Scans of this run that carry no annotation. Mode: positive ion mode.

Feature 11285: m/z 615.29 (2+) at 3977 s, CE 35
Product m/z	intensity (%)
441.25	7
485.27	17
513.37	10
517.39	4
529.35	44
557.33	100
558.41	6
571.32	30
579.37	7
597.31	71

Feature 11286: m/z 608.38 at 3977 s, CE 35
Product m/z	intensity (%)
523.37	19
541.22	79
559.20	100
576.70	11
577.32	45
590.29	5

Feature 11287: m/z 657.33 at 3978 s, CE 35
Product m/z	intensity (%)
203.11	9
203.99	42
219.05	15
220.07	14
275.25	52
291.14	45
437.32	18
454.01	5
477.45	9
493.26	64
495.32	66
510.66	6
511.30	100
559.09	6
639.17	29
640.41	24
645.04	4

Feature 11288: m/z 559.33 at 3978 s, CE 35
Product m/z	intensity (%)
488.56	5
505.36	6
506.33	5
523.21	17
524.39	62
541.15	37
542.22	100
550.73	4

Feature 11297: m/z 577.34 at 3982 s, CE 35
Product m/z	intensity (%)
505.24	6
517.49	5
523.39	41
541.33	55
559.14	100

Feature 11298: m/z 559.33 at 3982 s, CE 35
Product m/z	intensity (%)
505.29	12
523.28	55
541.18	100

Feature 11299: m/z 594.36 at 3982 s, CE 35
Product m/z	intensity (%)
541.03	24
558.56	15
559.21	81
576.38	46
577.25	100

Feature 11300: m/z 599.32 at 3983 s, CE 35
Product m/z	intensity (%)
471.25	21
472.40	4
511.34	8
513.35	50
514.36	10
515.36	14
531.37	6
537.43	7
555.38	76
556.36	23
563.33	6
571.35	6
581.36	100
582.36	17

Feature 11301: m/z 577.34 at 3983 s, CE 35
Product m/z	intensity (%)
383.28	5
416.25	6
420.27	5
422.00	9
493.66	9
497.27	9
504.16	6
506.02	8
514.57	8
523.43	17
524.41	50
532.61	8
541.28	13
542.31	40
546.97	7
550.82	7
559.51	45
560.27	100

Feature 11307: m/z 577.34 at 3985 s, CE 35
Product m/z	intensity (%)
505.29	13
517.12	7
523.26	40
540.75	16
541.37	35
559.08	100

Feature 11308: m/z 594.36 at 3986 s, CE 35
Product m/z	intensity (%)
520.33	6
541.35	15
558.71	13
559.35	59
576.21	26
577.33	100
584.88	4

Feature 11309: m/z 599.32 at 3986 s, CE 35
Product m/z	intensity (%)
471.37	16
472.41	5
511.30	6
512.81	7
513.42	32
514.45	9
515.38	12
537.42	6
555.39	64
556.37	15
563.33	4
571.53	6
581.36	100
582.48	19

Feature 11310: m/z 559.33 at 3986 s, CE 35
Product m/z	intensity (%)
505.27	10
506.32	7
523.23	12
524.34	63
541.41	44
542.32	100

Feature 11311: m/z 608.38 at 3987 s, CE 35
Product m/z	intensity (%)
523.35	23
540.68	15
541.33	61
558.44	10
559.24	100
577.31	45

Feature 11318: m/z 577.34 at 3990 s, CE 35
Product m/z	intensity (%)
409.26	4
486.91	9
489.57	6
502.75	4
505.38	4
518.27	6
523.34	46
533.67	5
541.17	93
549.54	6
558.24	10
559.29	100

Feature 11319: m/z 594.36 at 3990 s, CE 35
Product m/z	intensity (%)
311.28	5
393.07	5
478.24	7
540.88	19
541.70	4
543.52	5
550.21	5
558.09	9
559.15	100
576.31	36
577.18	90

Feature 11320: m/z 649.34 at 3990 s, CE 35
Product m/z	intensity (%)
216.08	6
238.27	9
383.19	7
403.33	10
412.19	6
518.04	12
546.63	6
551.43	14
561.15	10
563.08	11
591.33	17
608.11	8
612.59	6
613.39	61
616.14	16
631.22	100
632.04	6
640.22	11

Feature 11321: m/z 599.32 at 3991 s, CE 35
Product m/z	intensity (%)
471.24	11
513.34	25
514.39	6
515.36	5
555.32	29
556.36	11
563.32	4
571.40	4
581.36	100
582.49	14

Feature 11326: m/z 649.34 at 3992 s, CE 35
Product m/z	intensity (%)
241.82	9
286.17	13
311.17	16
381.37	11
477.17	9
521.31	11
551.02	8
555.44	10
558.53	21
561.32	12
567.54	8
579.36	17
581.16	16
595.42	23
613.14	22
618.16	15
630.78	57
631.45	100

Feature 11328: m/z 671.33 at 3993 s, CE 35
Product m/z	intensity (%)
347.09	19
421.22	5
509.30	100
510.36	22

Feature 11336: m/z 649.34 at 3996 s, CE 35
Product m/z	intensity (%)
323.21	11
443.48	11
445.15	13
487.36	10
512.23	10
551.56	25
556.99	12
559.40	13
587.54	11
591.26	28
612.58	21
613.38	30
627.41	14
628.95	16
630.26	17
631.19	100
632.41	21
640.91	11

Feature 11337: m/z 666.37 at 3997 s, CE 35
Product m/z	intensity (%)
215.57	10
216.25	11
233.39	9
234.29	16
325.40	37
326.32	36
470.00	12
486.81	16
487.90	12
505.57	9
540.30	10
601.40	8
622.16	10
631.18	17
648.82	24
649.45	100
654.87	28
658.82	12

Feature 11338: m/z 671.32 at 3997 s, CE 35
Product m/z	intensity (%)
347.14	20
421.28	5
509.33	100
510.45	17

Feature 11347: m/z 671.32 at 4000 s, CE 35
Product m/z	intensity (%)
347.22	21
421.20	6
509.29	100
510.38	19

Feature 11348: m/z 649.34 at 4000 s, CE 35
Product m/z	intensity (%)
253.00	12
279.37	12
317.29	18
353.15	19
454.43	13
477.26	12
506.79	13
535.07	18
552.52	20
559.19	13
569.44	15
598.76	12
605.27	26
613.92	13
622.81	13
632.02	100
637.70	17
640.92	31

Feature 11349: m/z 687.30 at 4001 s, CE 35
Product m/z	intensity (%)
203.24	17
275.11	19
341.23	11
455.20	42
493.29	16
511.51	13
525.34	11
588.27	11
625.32	18
642.36	25
643.50	23
646.44	32
650.61	23
651.48	41
659.71	15
668.43	100
669.30	69
670.47	13

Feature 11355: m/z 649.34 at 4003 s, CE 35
Product m/z	intensity (%)
259.09	7
315.48	8
364.66	9
399.19	10
440.36	12
470.41	9
484.77	10
515.29	7
541.38	9
562.37	9
569.37	20
583.18	12
588.16	18
605.36	8
614.15	10
622.37	8
623.73	12
632.39	100

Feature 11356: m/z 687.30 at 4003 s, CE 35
Product m/z	intensity (%)
203.15	15
275.12	33
291.22	27
380.27	17
455.30	35
493.26	91
511.37	56
525.29	39
605.84	26
614.41	43
615.53	19
624.40	32
633.32	16
650.50	37
651.52	31
668.41	100
669.32	99
670.57	19

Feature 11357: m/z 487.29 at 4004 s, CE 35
Product m/z	intensity (%)
164.93	13
196.56	13
314.93	12
325.20	18
347.38	13
350.00	15
369.46	12
395.18	16
409.50	13
423.23	11
427.51	13
428.40	20
443.31	18
445.76	25
460.32	15
468.60	11
469.44	100
478.28	14

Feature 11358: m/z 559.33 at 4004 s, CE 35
Product m/z	intensity (%)
505.25	12
523.27	61
541.19	100

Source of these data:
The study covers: Daucus carota, Capsicum annuum, Malus pumila, Brassica oleracea var. italica
MS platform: LTQ-FT (Thermo Fisher Scientific)
This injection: isolate: KDRI2022_SE62_KP002; tissue: stalk and floret; organism: Brassica oleracea var. italica
Data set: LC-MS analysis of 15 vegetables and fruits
